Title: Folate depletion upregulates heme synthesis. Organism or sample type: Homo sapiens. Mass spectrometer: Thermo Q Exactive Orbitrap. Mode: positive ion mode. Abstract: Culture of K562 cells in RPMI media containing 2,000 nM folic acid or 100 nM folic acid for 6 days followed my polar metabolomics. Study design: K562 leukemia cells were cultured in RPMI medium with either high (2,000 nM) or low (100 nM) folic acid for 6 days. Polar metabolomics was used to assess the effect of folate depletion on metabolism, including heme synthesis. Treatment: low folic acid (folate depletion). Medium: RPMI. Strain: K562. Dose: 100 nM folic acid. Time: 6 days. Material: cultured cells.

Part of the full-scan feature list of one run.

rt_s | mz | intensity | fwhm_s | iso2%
813 | 555.147 | 1.9e5 | 9 | -
813 | 715.144 | 1.9e5 | 15 | -
813 | 194.045 | 1.6e5 | 13 | -
813 | 258.061 | 1.5e5 | 13 | -
813 | 137.114 | 1.4e5 | 26 | -
813 | 388.023 | 1.3e5 | 15 | -
813 | 952.411 | 1.2e5 | 15 | -
813 | 212.056 | 1.1e5 | 11 | -
815 | 234.077 | 4.7e5 | 24 | -
815 | 137.077 | 4.7e5 | 33 | -
815 | 857.370 | 1.9e5 | 37 | -
815 | 250.051 | 1.5e5 | 22 | -
815 | 139.075 | 1.4e5 | 28 | -
817 | 137.066 | 4.3e5 | 20 | -
817 | 779.519 | 4.2e5 | 33 | -
817 | 138.068 | 4.1e5 | 31 | -
817 | 137.076 | 3.5e5 | 35 | -
817 | 659.517 | 2.2e5 | 26 | -
817 | 137.078 | 2.2e5 | 26 | -
817 | 203.053 | 1.7e5 | 9 | -
817 | 144.982 | 1.6e5 | 541 | -
817 | 261.121 | 1.5e5 | 90 | -
817 | 215.103 | 1.1e5 | 39 | -
820 | 612.695 | 4.2e5 | 31 | -
820 | 612.838 | 2.6e5 | 37 | -
820 | 89.107 | 1.8e5 | 83 | -
820 | 660.211 | 1.6e5 | 31 | -
820 | 255.098 | 1.0e5 | 35 | -
826 | 612.910 | 1.9e5 | 17 | -
826 | 316.188 | 1.3e5 | 79 | -
831 | 137.066 | 2.1e5 | 15 | -
837 | 317.062 | 5.4e5 | 13 | -
837 | 191.077 | 1.9e5 | 22 | -
839 | 155.127 | 7.7e5 | 17 | -
839 | 137.104 | 4.3e5 | 20 | -
839 | 169.095 | 2.7e5 | 17 | -
839 | 84.081 | 2.5e5 | 20 | -
839 | 129.102 | 2.2e5 | 22 | -
839 | 358.201 | 1.3e5 | 13 | -
850 | 175.072 | 1.0e5 | 37 | -
855 | 659.594 | 1.1e5 | 9 | -
857 | 218.186 | 4.5e5 | 72 | -
863 | 659.902 | 1.8e5 | 13 | -
863 | 245.113 | 1.7e5 | 28 | -
863 | 109.101 | 1.1e5 | 511 | -
866 | 70.065 | 2.5e5 | 11 | -
866 | 175.058 | 2.1e5 | 7 | -
868 | 129.139 | 9.5e5 | 92 | -
868 | 175.110 | 8.9e5 | 26 | -
868 | 112.112 | 3.4e5 | 302 | -
868 | 305.134 | 1.1e5 | 28 | -
870 | 175.126 | 8.1e5 | 28 | -
870 | 175.129 | 4.2e5 | 28 | -
872 | 175.108 | 3.2e5 | 22 | -
872 | 175.106 | 2.1e5 | 17 | -
874 | 219.083 | 7.0e5 | 22 | -
874 | 179.091 | 1.8e5 | 24 | -
874 | 114.103 | 1.3e5 | 26 | -
874 | 277.180 | 1.2e5 | 345 | -
876 | 130.098 | 1.4e6 | 26 | -
876 | 197.101 | 1.3e6 | 22 | -
876 | 349.231 | 1.1e6 | 15 | -
876 | 386.207 | 1.1e6 | 17 | -
876 | 116.071 | 9.7e5 | 26 | -
876 | 371.212 | 4.8e5 | 13 | -
876 | 219.109 | 2.4e5 | 22 | -
876 | 393.195 | 2.2e5 | 15 | -
876 | 238.115 | 1.9e5 | 22 | -
876 | 253.096 | 1.2e5 | 35 | -
876 | 237.081 | 1.0e5 | 20 | -
876 | 131.129 | 1.0e5 | 26 | -
879 | 175.127 | 9.7e5 | 24 | -
879 | 129.139 | 9.4e5 | 9 | -
879 | 175.181 | 3.5e5 | 20 | -
879 | 175.056 | 3.3e5 | 15 | -
879 | 157.109 | 3.3e5 | 26 | -
879 | 184.124 | 2.0e5 | 28 | -
879 | 241.065 | 1.7e5 | 24 | -
879 | 159.096 | 1.5e5 | 24 | -
879 | 254.092 | 1.4e5 | 26 | -
879 | 415.177 | 1.4e5 | 17 | -
879 | 175.134 | 1.4e5 | 20 | -
879 | 420.332 | 1.1e5 | 231 | -
881 | 213.066 | 1.3e5 | 24 | -
881 | 235.048 | 9.9e4 | 26 | -
883 | 159.117 | 1.3e5 | 463 | -
887 | 252.163 | 3.3e5 | 26 | -
907 | 162.929 | 1.4e5 | 243 | -
909 | 175.128 | 1.2e5 | 26 | -
914 | 129.139 | 8.8e5 | 50 | -
918 | 74.097 | 8.2e5 | 35 | -
946 | 163.072 | 1.2e5 | 182 | -
966 | 128.954 | 6.1e5 | 131 | -
999 | 119.086 | 1.1e5 | 7 | -
1003 | 119.082 | 1.6e5 | 28 | -
1032 | 74.097 | 8.1e5 | 9 | -
1043 | 261.121 | 1.1e5 | 216 | -
1045 | 147.077 | 5.6e5 | 37 | -
1045 | 119.086 | 1.1e5 | 55 | -
1051 | 233.968 | 9.9e4 | 144 | -
